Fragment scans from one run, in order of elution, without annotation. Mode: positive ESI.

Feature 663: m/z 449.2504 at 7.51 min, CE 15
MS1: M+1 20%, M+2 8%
431.2405 100.0, 449.2499 90.1
432.2443 35.0, 268.1175 13.6
171.1151 9.1, 428.2890 7.2
243.1723 6.4, 409.2057 6.4
299.0031 6.0, 279.2383 5.9
145.1057 5.7, 189.1271 5.7
214.1634 5.4, 325.1303 5.2
218.0765 5.0, 405.9172 5.0
219.9992 4.7, 433.2458 4.7
195.1157 4.5, 252.1182 4.5
406.1087 4.5, 345.1418 4.4
364.1740 4.4, 378.9641 4.4
250.8769 4.2, 413.2833 4.2
159.0111 4.0, 350.7877 4.0

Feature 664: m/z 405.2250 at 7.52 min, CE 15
405.2253 100.0, 334.2132 35.4
132.0453 24.5, 233.7553 22.4
389.1818 22.4, 199.0036 20.4
369.2612 20.4, 270.8543 17.7
336.1189 17.7, 348.2156 17.7
174.1292 16.3, 170.0582 15.6
200.9547 15.6, 300.2704 15.0
391.2381 15.0, 167.1354 14.3
286.2328 14.3, 384.1965 14.3
388.2211 14.3, 264.2658 13.6
259.0980 12.9, 293.1472 12.9
387.1801 12.9, 327.2509 12.9
136.9235 12.2, 211.0623 10.9
213.1266 10.9, 321.1926 10.9

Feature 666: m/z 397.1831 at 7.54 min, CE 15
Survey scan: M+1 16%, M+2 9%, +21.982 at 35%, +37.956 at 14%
223.1242 100.0, 200.1421 74.4
213.1276 74.4, 266.0576 69.8
298.8330 51.2, 314.8060 46.5
187.0768 44.2, 226.0689 44.2
282.1732 44.2, 320.8147 41.9
204.0755 41.9, 114.9843 41.3
338.8290 37.2, 378.2848 34.9
381.3149 34.9, 144.0480 32.6
247.9481 32.6, 364.0448 32.6

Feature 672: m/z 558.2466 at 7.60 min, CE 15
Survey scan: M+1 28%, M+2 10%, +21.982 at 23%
520.7353 100.0, 291.1541 83.1
438.2890 66.8, 354.7698 64.6
142.9410 60.0, 504.8230 60.0
179.1461 55.4, 347.1900 53.9
313.9059 52.3, 521.3236 52.3
438.7220 50.8, 465.0402 50.8
459.2160 49.2, 268.2626 46.1
119.1313 44.6, 164.0804 44.6
511.2303 44.6, 126.9713 43.1
187.1155 41.5, 381.2676 40.0
451.2104 38.5, 450.7645 36.9
184.8860 35.4, 339.2236 35.4
421.9851 35.4, 172.9573 35.2
132.0422 33.8, 244.7663 33.8

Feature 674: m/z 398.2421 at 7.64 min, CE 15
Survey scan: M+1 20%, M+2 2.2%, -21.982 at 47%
398.2421 100.0

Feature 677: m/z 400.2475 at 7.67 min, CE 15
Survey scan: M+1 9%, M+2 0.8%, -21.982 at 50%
400.2520 100.0, 400.2419 96.4
319.1900 27.1, 105.0707 22.6
314.1758 22.6, 187.1534 21.3
283.2641 20.6, 277.1457 18.7
384.8357 18.7, 303.1179 18.1
367.2234 18.1, 394.3734 18.1
259.2960 16.8, 284.1663 16.1
338.2178 14.8, 343.1600 14.2
243.7668 12.9, 318.0905 12.9
171.1168 12.3, 303.7568 12.3
398.3720 12.3, 278.0323 11.6
294.8683 11.0, 141.0020 10.3
299.1166 10.3, 372.2210 10.3
390.9369 10.3, 143.9403 9.7

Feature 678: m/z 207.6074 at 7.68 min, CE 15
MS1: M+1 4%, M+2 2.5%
191.1855 100.0, 133.0537 88.5
151.0361 80.8, 123.0444 73.1
166.1223 73.1, 187.1471 61.5
100.9562 53.9, 133.0325 53.9

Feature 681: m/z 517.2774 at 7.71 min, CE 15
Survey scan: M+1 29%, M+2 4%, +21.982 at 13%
341.2436 100.0, 341.2508 82.2
355.3766 22.6, 517.2728 20.3
484.5530 19.9, 342.2533 17.9
136.0161 16.2, 433.3972 13.8
292.3424 12.8, 380.7956 12.8
286.8546 11.8, 334.2455 11.8
278.7441 11.1, 343.2500 10.4
321.6848 9.8, 304.0329 9.4
374.3566 9.4, 403.2288 9.4
359.4324 9.1, 421.9227 8.8
431.1970 8.8, 380.1902 8.4
416.8195 8.1, 437.3403 7.8
505.2499 7.8, 407.1400 7.4
414.0749 7.4, 319.7396 7.1

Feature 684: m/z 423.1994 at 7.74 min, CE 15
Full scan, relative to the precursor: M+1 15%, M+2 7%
409.1098 100.0, 423.1993 81.5
148.0020 46.1, 264.1542 44.6
121.0256 43.1, 407.2028 43.1
222.9058 40.0, 383.1774 38.5
325.1356 36.9, 209.0639 36.8
397.9139 35.4, 150.8591 33.8
335.8389 33.8, 203.8751 32.3
263.0246 32.3, 385.1272 32.3
244.8404 30.8, 266.9279 29.2
359.2541 29.2, 401.8392 29.2
228.1571 27.7, 196.8465 26.1
265.1582 26.1, 360.8243 26.1
378.6738 26.1, 183.0793 24.6
383.1475 23.1, 385.1788 23.1

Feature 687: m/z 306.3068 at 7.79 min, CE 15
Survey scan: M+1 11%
213.2388 100.0, 195.1098 93.7
209.8725 81.0, 184.1054 70.9
263.1319 55.7, 264.0546 50.5
151.0455 45.6, 156.8928 40.5
184.8898 40.5, 193.1104 38.0
221.0912 38.0, 213.2307 26.6

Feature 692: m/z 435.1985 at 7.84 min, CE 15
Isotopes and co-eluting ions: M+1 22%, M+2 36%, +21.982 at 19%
368.2289 100.0, 313.1893 82.1
345.6808 77.4, 187.1120 76.2
327.7337 63.1, 420.0237 60.7
409.7747 56.0, 192.1871 53.6
225.9900 53.6, 395.0485 51.2
418.2480 51.2, 259.1014 50.7
251.1181 50.0, 188.1186 48.8
236.9935 48.8, 144.1294 47.6
189.0692 47.6, 301.9168 47.6
405.7315 47.6, 244.0697 46.5
119.0177 46.4, 132.1607 46.4
330.3477 45.2, 335.1830 45.2
161.1941 44.0, 204.9321 44.0
265.2693 42.8, 242.2439 41.7

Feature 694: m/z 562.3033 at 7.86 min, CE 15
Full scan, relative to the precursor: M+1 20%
562.3021 100.0, 560.7662 19.4
358.8198 18.0, 366.7906 16.6
411.8543 15.2, 429.1887 14.3
364.8192 13.8, 396.8118 13.4
546.1973 12.0, 442.3597 10.6
230.8820 9.6, 288.1071 9.2
308.0945 9.2, 331.6723 9.2
392.1532 9.2, 504.2466 9.2
127.9731 8.8, 136.1033 8.8
201.9547 8.8, 379.6705 8.8
544.7690 8.8, 419.2301 8.3
499.4348 8.3, 273.2441 7.8
279.1215 7.8, 523.5812 7.8
323.2200 7.4, 332.3874 7.4

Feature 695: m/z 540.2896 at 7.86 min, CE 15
540.2920 100.0, 367.2234 33.7
363.8622 30.8, 474.1761 28.5
262.8343 25.6, 270.1357 25.0
368.1864 22.7, 365.2032 21.5
338.3064 20.3, 379.7660 20.3
246.8899 19.2, 413.9593 16.3
320.2987 15.7, 395.8801 15.7
410.2769 15.7, 426.1783 15.7
503.2176 14.5, 326.9939 14.0
394.1866 14.0, 414.0974 14.0
526.1780 14.0, 380.7945 13.4
434.7529 12.8, 184.8889 12.2
342.8439 11.6, 496.2364 11.6
280.8350 11.0, 346.8041 11.0

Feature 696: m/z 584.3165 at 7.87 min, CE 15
504.2194 100.0, 504.2416 100.0
227.1389 85.7, 379.9076 81.0
498.2360 78.6, 184.8889 64.3
528.7285 64.3, 392.2058 61.9
388.8675 57.1, 408.0708 54.8
447.1707 52.4, 238.8556 50.0
460.9547 50.0, 551.2588 47.6
116.9900 45.2, 125.0869 45.2
444.9796 45.2, 499.1899 45.2
552.3333 45.2, 203.0359 42.8
344.8296 42.8, 361.7802 42.8
384.3724 42.8, 283.2435 35.7
302.8757 35.7, 567.1651 35.7
322.8675 33.3, 360.2769 33.3

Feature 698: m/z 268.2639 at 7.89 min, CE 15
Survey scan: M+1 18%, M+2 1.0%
268.2632 100.0, 128.0955 10.6
129.0692 10.6, 113.0243 9.3
227.1005 8.9, 179.8453 8.7
178.0084 8.7, 187.2290 8.3
160.9627 8.1, 195.1737 8.1
246.1186 8.1, 198.8673 7.5
211.8062 7.5, 108.9874 7.0
241.2703 7.0, 199.9177 6.6
234.0576 6.6, 106.9508 6.4
196.1703 6.4, 212.2454 6.4
194.0012 6.2, 141.8735 5.8
260.1721 5.8, 197.8731 5.8
226.0031 5.6, 226.2714 5.6
103.8789 5.5, 129.1651 5.2

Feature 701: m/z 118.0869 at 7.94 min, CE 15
110.4791 100.0

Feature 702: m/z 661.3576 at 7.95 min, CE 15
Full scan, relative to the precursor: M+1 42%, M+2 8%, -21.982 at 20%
661.3632 100.0, 576.7310 88.4
251.1044 81.4, 416.7741 74.4
316.1152 69.8, 483.9420 60.4
616.6616 55.8, 435.2182 51.2
456.8315 51.2, 513.8024 51.2
342.8440 48.8, 316.7791 46.5
360.7707 46.5, 565.1829 46.5
294.0353 44.2, 298.8930 44.2
372.7519 44.2, 421.6993 44.2
442.8014 44.2, 255.0586 41.9
302.7868 41.9, 344.8499 41.9
419.7634 39.5, 526.7164 39.5
578.6907 39.5, 541.1674 37.2
646.2692 37.2, 185.8895 34.9

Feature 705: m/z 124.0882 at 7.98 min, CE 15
114.3443 100.0

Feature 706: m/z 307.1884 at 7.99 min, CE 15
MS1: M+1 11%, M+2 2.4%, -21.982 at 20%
163.1218 100.0, 100.9814 86.1
240.2672 83.3, 184.1142 80.5
269.0106 80.5, 168.0829 72.2
131.0422 69.4, 136.1215 63.9
151.0750 55.5, 157.1026 55.5
184.8861 55.5, 212.9367 52.7
242.0475 44.4, 152.9996 41.6

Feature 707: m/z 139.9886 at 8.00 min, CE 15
100.9549 100.0

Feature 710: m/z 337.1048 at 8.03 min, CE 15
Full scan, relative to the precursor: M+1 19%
337.1086 100.0, 101.0563 68.0
238.2734 64.0, 296.1928 54.7
294.9244 52.0, 130.1581 49.3
155.0674 49.3, 226.1707 49.3
116.0921 48.0, 297.8806 48.0
169.0278 47.9, 138.9815 46.7
144.8839 46.7, 239.1844 46.7
192.7854 45.3, 216.9582 45.3
253.1370 45.3, 127.9014 45.2
121.1118 44.0, 290.3089 44.0
284.2085 42.7, 305.8024 42.7
324.4026 42.7, 157.9622 41.3
219.0421 41.3, 253.9986 41.3
153.9158 40.0, 292.8244 40.0

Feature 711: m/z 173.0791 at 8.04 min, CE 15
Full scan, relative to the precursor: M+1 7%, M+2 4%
132.0825 100.0, 159.0939 72.1
150.1216 65.0, 144.0825 62.8
158.0718 58.2, 106.0786 55.8
133.0648 53.5, 143.0853 44.2
157.0984 44.2

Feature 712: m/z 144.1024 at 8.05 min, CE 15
144.1018 100.0, 103.5628 44.1

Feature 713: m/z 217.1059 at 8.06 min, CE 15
190.0909 100.0, 203.0686 70.0
127.0550 67.5, 108.0526 54.0
157.0873 52.0, 138.9643 46.0
136.9308 34.0, 217.1076 34.0
158.0585 32.0

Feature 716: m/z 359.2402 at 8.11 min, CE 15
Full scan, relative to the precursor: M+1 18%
359.2399 100.0, 124.9186 1.6
272.6984 1.3, 301.3609 1.2
303.7646 1.2, 244.9358 0.9
314.2022 0.9, 330.8085 0.9
271.0708 0.8, 286.8771 0.8
311.9767 0.8, 299.2281 0.8
191.1400 0.8, 305.3675 0.8
263.9843 0.7, 288.2284 0.7
330.7393 0.7, 335.7818 0.7
352.9119 0.7, 236.0778 0.7
149.0523 0.7, 180.1410 0.6
313.1493 0.6, 267.9957 0.6
168.8657 0.6, 245.0171 0.6
245.9368 0.6, 281.9290 0.6

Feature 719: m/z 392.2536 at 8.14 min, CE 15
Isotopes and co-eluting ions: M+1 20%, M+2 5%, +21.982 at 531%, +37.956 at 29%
149.0201 100.0, 238.8804 59.7
284.0798 49.4, 240.8875 47.8
225.8584 46.0, 332.0921 44.3
154.1000 40.9, 355.0427 34.1
367.2405 34.1, 347.7861 32.4
184.8889 30.4, 211.0859 29.0
210.0415 27.3, 110.0395 25.6
308.1846 25.6, 220.0806 23.9
309.1766 23.9

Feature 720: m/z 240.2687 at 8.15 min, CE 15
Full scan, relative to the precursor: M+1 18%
144.0422 100.0, 210.1237 73.5
161.0854 61.2, 196.1064 61.2
170.0955 55.1, 185.0966 55.1
185.1079 55.1, 191.0036 47.0
198.1068 47.0, 194.0171 40.8

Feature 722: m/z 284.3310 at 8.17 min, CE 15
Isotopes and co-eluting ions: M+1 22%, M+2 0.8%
284.3315 100.0, 131.9835 21.4
209.1169 17.4, 101.8894 16.3
152.9680 15.5, 243.1349 15.2
164.1880 14.1, 241.7799 13.7
184.1422 12.9, 261.3234 12.6
120.9180 12.5, 252.8978 11.8
121.8546 11.5, 239.2098 11.1
151.8428 11.1, 157.8875 10.7
257.7322 10.7, 264.9110 10.7
184.2031 10.4, 221.0072 10.4
145.1215 10.3, 111.1200 10.3
150.0863 10.0, 118.0702 9.6
153.9897 9.6, 268.8003 9.6
230.8984 9.6, 142.8851 9.2

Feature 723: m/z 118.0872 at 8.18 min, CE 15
118.0880 100.0, 112.6504 87.5

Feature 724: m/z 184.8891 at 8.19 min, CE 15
159.0933 100.0, 101.9875 96.3
104.9527 70.4, 171.0964 70.4

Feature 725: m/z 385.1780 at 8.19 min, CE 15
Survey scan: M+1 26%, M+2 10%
128.9961 100.0, 282.8448 76.6
184.1052 74.5, 301.0093 66.0
288.1254 61.7, 254.2485 59.5
385.1780 58.0, 246.8841 46.8
264.1290 44.7, 240.8416 34.0
261.0408 34.0, 180.8959 31.9
343.1627 31.9

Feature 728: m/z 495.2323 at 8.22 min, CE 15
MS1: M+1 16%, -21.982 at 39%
495.2361 100.0, 423.2428 21.5
266.0804 20.9, 134.9785 19.9
282.9462 19.2, 373.2189 19.2
490.0766 18.5, 338.1131 17.9
432.3026 16.9, 223.8432 16.6
390.6643 16.2, 341.2106 15.6
364.9971 15.2, 460.2664 14.9
487.4836 14.9, 116.9981 14.2
308.0407 14.2, 117.8672 13.9
138.9153 13.9, 242.2062 13.9
380.0782 13.9, 102.9365 13.6
469.7772 13.6, 202.0202 13.2
109.9382 12.9, 249.9373 12.9
250.9184 12.9, 347.0652 12.9

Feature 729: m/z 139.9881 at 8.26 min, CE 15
118.9678 100.0

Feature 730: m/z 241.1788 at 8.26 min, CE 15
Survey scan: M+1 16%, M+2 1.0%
171.1054 100.0, 141.0694 89.6
133.1033 82.8, 158.0972 79.3
144.0466 54.9, 213.1521 48.3

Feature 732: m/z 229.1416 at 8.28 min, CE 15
149.0835 100.0, 212.1179 76.9
189.1550 66.7, 184.1101 53.9
185.0912 53.9, 152.0476 46.1
174.1001 38.5

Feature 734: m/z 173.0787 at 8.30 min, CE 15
102.0305 100.0, 152.0422 83.6
148.0014 78.2, 121.1367 67.3
111.0301 61.8, 148.9347 60.0
162.0293 56.3, 128.0664 50.9
105.9405 47.3, 161.9708 47.3
141.0716 41.8, 112.9870 41.2
113.0684 40.0, 138.8670 40.0
146.9986 38.2, 117.9841 36.4
166.8440 35.8, 114.9644 32.7
147.8659 32.7, 167.8873 32.7
133.0674 30.9, 133.9148 30.7
145.1722 29.1, 147.0591 29.1
102.0872 27.3, 129.0011 27.3
134.0721 27.3, 151.9543 27.3

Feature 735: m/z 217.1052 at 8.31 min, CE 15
160.0876 100.0, 145.0978 95.4
217.1029 71.4, 135.0697 65.7
174.0914 62.8, 173.0933 60.0
202.0791 57.9, 193.1880 54.3
202.0732 51.3, 145.1028 49.0
206.0548 42.8

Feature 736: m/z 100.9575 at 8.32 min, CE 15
101.3184 100.0

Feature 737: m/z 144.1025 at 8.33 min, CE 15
105.9563 100.0, 144.1028 54.8

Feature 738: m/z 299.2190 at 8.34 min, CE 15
164.9186 100.0, 117.0702 75.8
195.9072 75.8, 240.0888 75.8
125.8733 60.6, 229.0862 60.6
299.2166 60.6, 230.1888 57.6
117.9609 54.5, 187.8772 54.5
125.0468 51.5, 119.0173 50.1
188.1708 42.4

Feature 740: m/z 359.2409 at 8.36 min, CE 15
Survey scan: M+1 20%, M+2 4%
359.2462 100.0, 359.2383 90.2
188.1100 56.1, 295.2296 41.2
264.8150 34.8, 249.2635 31.9
221.9204 31.2, 341.1381 30.5
163.0897 29.1, 167.1932 28.4
212.0384 28.4, 165.9590 27.7
207.7921 27.7, 309.1544 27.7
311.3248 27.7, 357.2873 27.0
300.1317 26.3, 127.0442 24.1
180.0943 23.4, 191.1340 23.4
291.8694 22.7, 302.1442 22.7
325.3625 22.7, 249.1079 22.0
311.8979 22.0, 312.2371 22.0
313.9796 22.0, 190.0297 21.3

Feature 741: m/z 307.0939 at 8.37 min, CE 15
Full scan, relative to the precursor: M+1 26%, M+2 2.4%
296.8294 100.0, 156.0923 92.3
111.0457 88.5, 301.1890 65.4
174.8395 61.5, 166.9523 48.1
270.0225 46.1, 184.8858 40.4
301.3147 38.5, 269.0612 36.5
119.8568 30.8, 150.0921 30.8
170.1124 28.9, 280.3101 28.9
213.1999 26.9

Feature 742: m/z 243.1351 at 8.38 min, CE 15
119.0679 100.0, 177.1634 93.1
116.0475 89.6, 168.0714 79.3
173.9071 75.9, 232.0896 72.4
168.7975 68.0, 148.0879 67.7
165.0183 62.1, 228.0577 62.0
195.0811 51.7, 229.0841 51.7
233.2136 51.7

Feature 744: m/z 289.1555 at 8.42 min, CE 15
202.0598 100.0, 166.1023 55.9
202.1569 55.9, 204.0639 55.9
105.0686 45.8, 228.8539 42.4
149.0804 39.0, 186.0617 35.6
231.1210 33.9, 108.0439 32.2
148.1119 32.2, 134.9801 30.5
151.1247 27.1, 145.0066 25.4
224.1262 25.4, 155.0823 23.7
165.1137 23.7

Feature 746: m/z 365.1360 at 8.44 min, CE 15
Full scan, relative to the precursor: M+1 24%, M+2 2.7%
365.1357 100.0, 103.0741 30.0
299.9294 23.3, 307.0275 23.3
316.7993 22.1, 184.8944 19.8
229.0435 19.6, 110.9561 17.5
307.0027 17.5, 313.3509 17.5
222.0253 17.1, 269.7235 17.1
317.9092 17.1, 345.2395 16.7
293.3364 15.8, 222.7749 15.4
114.0628 15.0, 223.9198 14.6
159.9182 14.2, 328.8111 14.2
336.1509 13.7, 223.0262 13.7
138.1796 13.3, 164.1841 13.3
253.1356 13.3, 305.0345 13.3
251.2967 12.9, 306.8654 12.9

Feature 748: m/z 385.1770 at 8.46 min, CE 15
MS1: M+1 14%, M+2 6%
385.1782 100.0, 363.1929 70.1
300.8768 50.6, 184.8916 46.8
376.1518 45.5, 234.9059 39.0
203.0341 37.7, 180.8951 36.4
244.8859 36.4, 223.9345 33.8
267.0881 33.8, 197.9375 31.2
344.3182 31.2, 351.3908 29.9
144.9951 29.5, 166.9083 26.0
184.8819 22.1, 166.0631 19.5
177.2100 19.5, 224.8779 19.5
376.2297 18.2

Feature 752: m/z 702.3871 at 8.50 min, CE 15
702.3854 100.0, 258.0200 9.0
637.3511 8.0, 486.7680 6.7
569.8125 6.5, 666.6117 5.9
482.2812 5.6, 277.8514 5.5
636.3423 5.3, 428.1667 5.2
613.5531 5.1, 215.2317 5.0
593.9825 5.0, 699.2186 5.0
189.9544 4.9, 147.0162 4.8
381.4277 4.8, 580.0109 4.8
238.2032 4.5, 608.7429 4.5
388.2136 4.4, 656.8445 4.4
659.8566 4.3, 397.7567 4.2
239.7707 4.1, 380.9862 4.1
454.0867 4.1, 693.4214 4.1

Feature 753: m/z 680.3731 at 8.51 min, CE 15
680.3732 100.0, 433.1570 3.7
544.7015 3.7, 636.0122 3.6
524.1056 3.1, 511.7571 2.8
397.2102 2.6, 582.2358 2.6
630.7806 2.6, 283.8749 2.4
482.2918 2.4, 515.2730 2.4
371.2789 2.3, 667.7512 2.3
676.5500 2.3, 532.5158 2.2
570.5405 2.2, 404.8394 2.1
494.5914 2.1, 505.3364 2.1
597.0195 2.1, 603.3033 2.1
331.1755 2.0, 271.1569 2.0
507.7500 2.0, 596.3358 2.0
648.8519 2.0, 372.8481 1.9

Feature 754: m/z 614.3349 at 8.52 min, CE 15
614.3347 100.0, 529.6982 4.5
155.0671 4.0, 399.2228 2.9
583.1440 2.7, 363.7686 2.6
595.6223 2.6, 105.0719 2.5
200.0999 2.5, 435.2269 2.3
183.1024 2.2, 551.2974 2.2
376.7958 2.1, 490.6805 1.9
522.6425 1.9, 164.9214 1.9
511.8219 1.8, 566.4032 1.8
436.2249 1.7, 489.5444 1.7
508.2819 1.7, 541.7261 1.7
587.1321 1.7, 128.9555 1.6
441.7393 1.6, 501.8305 1.6
611.3108 1.6, 283.2640 1.5

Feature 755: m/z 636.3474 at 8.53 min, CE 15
636.3456 100.0, 501.7354 2.9
576.0828 1.4, 526.8498 1.4
461.0140 1.2, 299.1844 1.2
572.1755 1.0, 427.7228 1.0
128.9566 0.9, 465.9196 0.9
614.8493 0.9, 404.7025 0.9
421.3585 0.9, 529.2654 0.9
283.2370 0.8, 542.8394 0.8
514.9780 0.8, 538.2619 0.8
605.6765 0.8, 308.8981 0.8
575.9521 0.8, 285.8202 0.7
418.0089 0.7, 617.9802 0.7
298.7014 0.7, 318.8676 0.7
434.7718 0.7, 507.6783 0.7

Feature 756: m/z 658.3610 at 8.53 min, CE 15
658.3609 100.0, 608.8484 23.6
496.6936 16.5, 481.1507 16.0
391.1900 13.9, 315.1869 13.5
464.7834 13.1, 330.7115 12.7
493.1783 12.2, 493.2666 12.2
612.6942 11.8, 355.1555 11.0
502.6874 11.0, 444.7732 10.5
456.9212 10.5, 319.7820 10.1
545.1488 10.1, 546.6866 9.7
566.9029 9.7, 242.2103 9.3
420.8171 9.3, 488.7845 9.3
425.2812 8.9, 439.2440 8.9
575.1245 8.9, 410.3063 8.4
479.8647 8.4, 653.9492 8.4

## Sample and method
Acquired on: Waters SYNAPT G2-S
